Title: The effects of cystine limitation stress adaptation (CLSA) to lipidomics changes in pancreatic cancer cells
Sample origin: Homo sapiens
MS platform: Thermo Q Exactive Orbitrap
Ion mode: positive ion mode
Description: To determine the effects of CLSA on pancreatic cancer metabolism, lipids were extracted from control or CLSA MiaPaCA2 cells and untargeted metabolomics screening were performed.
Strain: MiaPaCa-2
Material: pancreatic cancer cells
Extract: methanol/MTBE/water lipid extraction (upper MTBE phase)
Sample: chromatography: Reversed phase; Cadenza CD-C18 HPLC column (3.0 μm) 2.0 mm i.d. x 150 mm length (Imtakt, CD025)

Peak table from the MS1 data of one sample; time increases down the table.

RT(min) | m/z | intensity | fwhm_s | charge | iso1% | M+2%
13.31 | 380.2643 | 7.4e5 | 29 | - | - | -
13.31 | 798.5640 | 6.3e5 | 10 | - | - | -
13.31 | 552.3384 | 5.1e5 | 52 | - | - | -
13.31 | 289.2205 | 4.5e5 | 35 | - | - | -
13.31 | 475.3100 | 3.9e5 | 60 | - | - | -
13.31 | 194.1178 | 3.8e5 | 12 | - | - | -
13.31 | 375.2938 | 3.6e5 | 66 | - | - | -
13.31 | 502.3015 | 3.6e5 | 28 | - | - | -
13.31 | 508.3486 | 3.3e5 | 12 | - | - | -
13.34 | 460.2909 | 1.2e6 | 322 | - | - | -
13.34 | 308.2068 | 1.0e6 | 317 | - | - | -
13.39 | 368.4253 | 5.5e6 | 15 | 1 | 29 | -
13.39 | 376.2696 | 2.4e6 | 138 | - | - | -
13.39 | 520.3488 | 1.4e6 | 138 | - | - | -
13.39 | 488.3223 | 7.7e5 | 320 | - | - | -
13.39 | 502.3380 | 6.8e5 | 252 | - | - | -
13.39 | 365.2367 | 5.7e5 | 32 | - | - | -
13.39 | 496.3122 | 4.3e5 | 43 | - | - | -
13.42 | 216.1960 | 8.6e5 | 107 | - | - | -
13.42 | 328.2484 | 8.0e5 | 283 | - | - | -
13.42 | 277.1799 | 6.7e5 | 94 | - | - | -
13.42 | 289.1647 | 6.7e5 | 48 | - | - | -
13.42 | 576.3746 | 6.3e5 | 15 | - | - | -
13.42 | 516.3539 | 4.8e5 | 19 | - | - | -
13.42 | 199.1807 | 4.4e5 | 90 | - | - | -
13.42 | 193.1435 | 3.7e5 | 23 | - | - | -
13.42 | 292.2120 | 3.6e5 | 48 | - | - | -
13.42 | 326.2329 | 3.5e5 | 70 | - | - | -
13.47 | 436.3424 | 8.2e5 | 19 | - | - | -
13.47 | 554.4423 | 5.2e5 | 8 | - | - | -
13.47 | 223.2170 | 4.5e5 | 19 | - | - | -
13.47 | 179.1068 | 3.8e5 | 41 | - | - | -
13.52 | 441.2980 | 1.1e6 | 12 | - | - | -
13.52 | 477.3692 | 1.0e6 | 14 | 1 | 42 | -
13.52 | 339.1415 | 9.5e5 | 14 | - | - | -
13.52 | 350.2174 | 9.4e5 | 212 | - | - | -
13.52 | 375.2121 | 9.2e5 | 19 | - | - | -
13.52 | 272.1857 | 7.2e5 | 260 | - | - | -
13.52 | 185.2014 | 6.9e5 | 29 | - | - | -
13.52 | 269.0997 | 5.9e5 | 23 | - | - | -
13.52 | 283.1154 | 5.4e5 | 22 | - | - | -
13.52 | 383.1679 | 4.4e5 | 22 | - | - | -
13.52 | 258.1701 | 4.0e5 | 83 | - | - | -
13.52 | 319.1863 | 4.0e5 | 19 | - | - | -
13.52 | 241.2640 | 4.0e5 | 29 | - | - | -
13.52 | 359.2178 | 3.9e5 | 14 | - | - | -
13.52 | 406.2073 | 3.9e5 | 17 | - | - | -
13.52 | 474.2705 | 3.8e5 | 24 | - | - | -
13.52 | 263.1685 | 3.3e5 | 47 | - | - | -
13.57 | 396.3951 | 4.4e6 | 11 | - | - | -
13.57 | 433.3315 | 3.4e6 | 22 | 1 | 34 | -
13.57 | 413.1784 | 1.1e6 | 11 | - | - | -
13.57 | 316.1757 | 1.1e6 | 97 | - | - | -
13.57 | 397.1837 | 8.9e5 | 11 | - | - | -
13.57 | 295.1154 | 8.7e5 | 11 | - | - | -
13.57 | 449.2497 | 8.6e5 | 14 | - | - | -
13.57 | 341.1571 | 8.1e5 | 11 | - | - | -
13.57 | 441.2099 | 7.7e5 | 14 | - | - | -
13.57 | 331.1866 | 7.2e5 | 16 | - | - | -
13.57 | 330.1913 | 6.7e5 | 94 | - | - | -
13.57 | 433.2548 | 5.9e5 | 11 | - | - | -
13.57 | 357.1522 | 5.9e5 | 11 | - | - | -
13.57 | 385.1839 | 5.3e5 | 9 | - | - | -
13.62 | 397.4155 | 5.8e6 | 12 | 1 | 20 | -
13.62 | 425.4467 | 5.0e6 | 12 | - | - | -
13.62 | 411.4311 | 4.2e6 | 12 | - | - | -
13.62 | 534.4522 | 2.5e6 | 43 | 1 | 44 | -
13.62 | 402.3581 | 6.4e5 | 16 | - | - | -
13.62 | 230.1752 | 6.4e5 | 117 | - | - | -
13.62 | 816.5745 | 6.0e5 | 28 | 1 | 66 | -
13.66 | 612.1640 | 9.3e5 | 11 | - | - | -
13.66 | 486.4521 | 5.2e5 | 10 | - | - | -
13.71 | 774.5644 | 1.1e6 | 13 | - | - | -
13.71 | 449.2943 | 8.3e5 | 174 | - | - | -
13.71 | 272.2221 | 7.1e5 | 109 | - | - | -
13.71 | 393.2679 | 6.3e5 | 53 | - | - | -
13.71 | 195.1381 | 3.7e5 | 21 | - | - | -
13.71 | 362.1810 | 3.5e5 | 43 | - | - | -
13.71 | 373.2782 | 3.4e5 | 53 | - | - | -
13.71 | 185.1175 | 3.4e5 | 22 | - | - | -
13.75 | 370.2590 | 7.8e5 | 242 | - | - | -
13.75 | 442.2803 | 3.6e5 | 48 | - | - | -
13.79 | 213.1123 | 5.1e5 | 61 | - | - | -
13.82 | 402.2489 | 1.1e6 | 315 | - | - | -
13.82 | 188.1283 | 8.8e5 | 320 | - | - | -
13.82 | 522.3280 | 8.6e5 | 181 | - | - | -
13.82 | 423.2785 | 3.4e5 | 17 | - | - | -
13.86 | 434.3118 | 6.8e5 | 118 | - | - | -
13.86 | 347.2260 | 4.9e5 | 22 | - | - | -
13.86 | 378.3003 | 4.2e5 | 42 | - | - | -
13.86 | 286.2379 | 3.9e5 | 51 | - | - | -
13.90 | 330.2276 | 1.8e6 | 326 | - | - | -
13.90 | 436.2911 | 1.3e6 | 317 | - | - | -
13.90 | 349.2416 | 5.9e5 | 107 | - | - | -
13.90 | 438.5037 | 5.5e5 | 9 | - | - | -
13.90 | 430.3895 | 4.1e5 | 25 | - | - | -
13.94 | 404.2645 | 3.8e6 | 320 | 1 | 26 | -
13.94 | 392.3008 | 5.9e5 | 76 | - | - | -
13.94 | 356.2797 | 5.5e5 | 80 | - | - | -
13.94 | 486.3072 | 5.1e5 | 9 | - | - | -
